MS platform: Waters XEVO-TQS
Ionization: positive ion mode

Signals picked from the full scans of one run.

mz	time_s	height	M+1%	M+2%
363.688	413	2.0e7	-	-
251.635	415	4.7e7	-	-
499.422	419	1.3e8	-	-
521.125	419	1.3e8	-	-
497.309	419	1.3e8	-	-
497.245	419	1.3e8	-	-
521.061	419	1.3e8	-	-
499.486	419	1.3e8	-	-
497.437	419	1.3e8	-	-
497.373	419	1.3e8	-	-
495.708	419	1.3e8	-	-
805.950	421	1.3e8	-	-
521.958	421	1.3e8	-	-
806.078	421	1.2e8	-	-
806.142	421	1.1e8	-	-
806.270	421	1.1e8	-	-
718.117	423	1.1e8	-	-
718.181	423	9.8e7	-	-
718.245	423	9.7e7	-	-
522.022	425	1.3e8	-	-
522.150	425	1.3e8	-	-
522.086	425	1.3e8	-	-
522.278	425	1.3e8	-	-
522.214	425	1.3e8	-	-
654.610	427	5.8e7	-	-
657.234	429	5.4e7	-	-
657.298	429	4.6e7	-	-
145.465	431	1.1e8	-	-
657.170	431	5.8e7	-	-
634.315	435	1.3e8	-	-
634.443	435	1.3e8	-	-
634.379	435	1.3e8	-	-
634.635	435	1.3e8	-	-
253.556	435	1.3e8	-	-
253.492	435	1.3e8	-	-
251.443	435	1.3e8	-	-
358.245	435	1.3e8	-	-
634.571	435	1.3e8	-	-
363.560	435	1.3e8	-	-
811.072	435	7.0e7	-	-
766.323	435	6.0e7	-	-
590.397	437	1.2e8	-	-
279.361	439	4.8e7	-	-
278.785	441	5.4e7	-	-
278.721	441	4.6e7	-	-
615.877	444	6.6e7	-	-
616.005	444	6.6e7	-	-
616.133	444	6.3e7	-	-
615.813	444	6.0e7	-	-
616.069	446	7.4e7	-	-
615.941	446	6.9e7	-	-
616.197	446	6.7e7	-	-
616.261	446	6.3e7	-	-
615.685	446	5.8e7	-	-
615.749	446	5.6e7	-	-
672.343	448	7.3e7	-	-
672.087	448	7.2e7	-	-
672.279	448	7.1e7	-	-
672.407	448	6.9e7	-	-
672.215	448	6.7e7	-	-
672.471	448	6.7e7	-	-
672.151	448	6.6e7	-	-
672.535	448	6.6e7	-	-
672.599	448	6.5e7	-	-
672.023	448	5.7e7	-	-
628.425	450	7.0e7	-	-
628.297	450	7.0e7	-	-
628.361	450	6.9e7	-	-
628.169	450	6.7e7	-	-
628.553	450	6.6e7	-	-
628.233	450	6.5e7	-	-
628.105	450	6.5e7	-	-
628.489	450	6.4e7	-	-
628.617	450	5.9e7	-	-
628.041	450	5.8e7	-	-
584.251	452	6.9e7	-	-
584.315	452	6.9e7	-	-
584.379	452	6.8e7	-	-
584.443	452	6.5e7	-	-
584.123	452	6.3e7	-	-
584.059	452	6.2e7	-	-
145.465	454	9.0e7	-	-
147.386	456	8.5e7	-	-
718.053	458	5.2e7	-	-
735.210	460	7.4e7	-	-
717.797	460	5.3e7	-	-
717.925	460	5.1e7	-	-
735.402	462	5.9e7	-	-
717.989	462	4.9e7	-	-
734.698	464	9.9e7	-	-
734.826	466	8.8e7	-	-
735.594	466	4.9e7	-	-
717.861	466	4.7e7	-	-
279.361	468	5.6e7	-	-
654.674	470	1.1e8	-	-
654.738	470	1.1e8	-	-
654.802	470	9.8e7	-	-
654.866	470	9.7e7	-	-
655.058	470	8.4e7	-	-
655.122	470	8.3e7	-	-
734.954	470	8.0e7	-	-
656.530	470	7.5e7	-	-
656.402	470	6.9e7	-	-
735.338	470	6.8e7	-	-
656.466	470	6.7e7	-	-
833.990	470	5.5e7	-	-
657.042	472	6.1e7	-	-
735.082	474	8.0e7	-	-
735.146	474	7.9e7	-	-
735.274	474	6.9e7	-	-
657.106	474	5.8e7	-	-
757.744	476	1.2e8	-	-
735.018	476	7.8e7	-	-
145.400	476	7.4e7	-	-
757.680	480	6.8e7	-	-
363.432	480	6.1e7	-	-
358.245	480	5.8e7	-	-
279.425	480	5.0e7	-	-
783.096	486	1.3e8	-	-
783.032	486	1.3e8	-	-
783.224	486	1.3e8	-	-
783.160	486	1.3e8	-	-
734.313	486	1.3e8	-	-
734.506	486	1.3e8	-	-
783.352	486	1.3e8	-	-
783.288	486	1.2e8	-	-
783.480	486	1.2e8	-	-
762.610	486	1.1e8	-	-
783.416	486	1.1e8	-	-
783.544	486	1.1e8	-	-
762.674	486	1.1e8	-	-
783.608	486	1.1e8	-	-
734.762	486	9.7e7	-	-
762.738	486	9.6e7	-	-
783.672	486	9.3e7	-	-
733.993	486	9.1e7	-	-
762.802	486	8.3e7	-	-
734.890	486	7.8e7	-	-
279.105	486	7.7e7	-	-
732.649	486	7.2e7	-	-
279.041	486	7.0e7	-	-
278.977	486	6.8e7	-	-
279.297	486	6.8e7	-	-
279.233	486	6.7e7	-	-
278.913	486	6.7e7	-	-
278.849	486	6.6e7	-	-
735.466	486	6.2e7	-	-
789.754	486	6.1e7	-	-
278.785	486	6.0e7	-	-
809.279	488	1.3e8	-	-
779.959	488	1.3e8	-	-
781.495	488	1.3e8	-	-
808.895	488	1.3e8	-	-
781.943	488	1.3e8	-	-
782.968	488	1.3e8	-	-
809.471	488	1.3e8	-	-
809.535	488	1.3e8	-	-
734.442	488	1.3e8	-	-
781.879	488	1.3e8	-	-
781.623	488	1.3e8	-	-
809.663	488	1.3e8	-	-
781.687	488	1.3e8	-	-
809.599	488	1.3e8	-	-
734.570	488	1.2e8	-	-
734.378	488	1.2e8	-	-
807.935	488	1.2e8	-	-
734.250	488	1.2e8	-	-
809.919	488	1.2e8	-	-
734.634	488	1.2e8	-	-
781.751	488	1.1e8	-	-
734.186	488	1.1e8	-	-
809.727	488	1.1e8	-	-
734.057	488	1.1e8	-	-
734.121	488	1.1e8	-	-
809.855	488	1.1e8	-	-
809.791	488	9.9e7	-	-
837.255	490	6.6e7	-	-
837.191	490	6.3e7	-	-
836.871	490	6.2e7	-	-
836.935	490	5.9e7	-	-
836.999	490	5.8e7	-	-
837.383	490	5.6e7	-	-
744.044	495	1.3e8	-	-
744.621	495	1.3e8	-	-
743.980	495	1.2e8	-	-
743.916	495	9.6e7	-	-
768.948	495	6.6e7	-	-
783.800	499	1.3e8	-	-
745.389	499	1.1e8	-	-
783.736	499	9.3e7	-	-
811.712	499	9.3e7	-	-
796.475	499	8.0e7	-	-
745.773	499	7.1e7	-	-
811.584	501	1.1e8	-	-
806.142	501	1.0e8	-	-
811.776	501	1.0e8	-	-
806.334	501	1.0e8	-	-
811.648	501	9.7e7	-	-
807.103	501	9.1e7	-	-
807.038	501	8.8e7	-	-
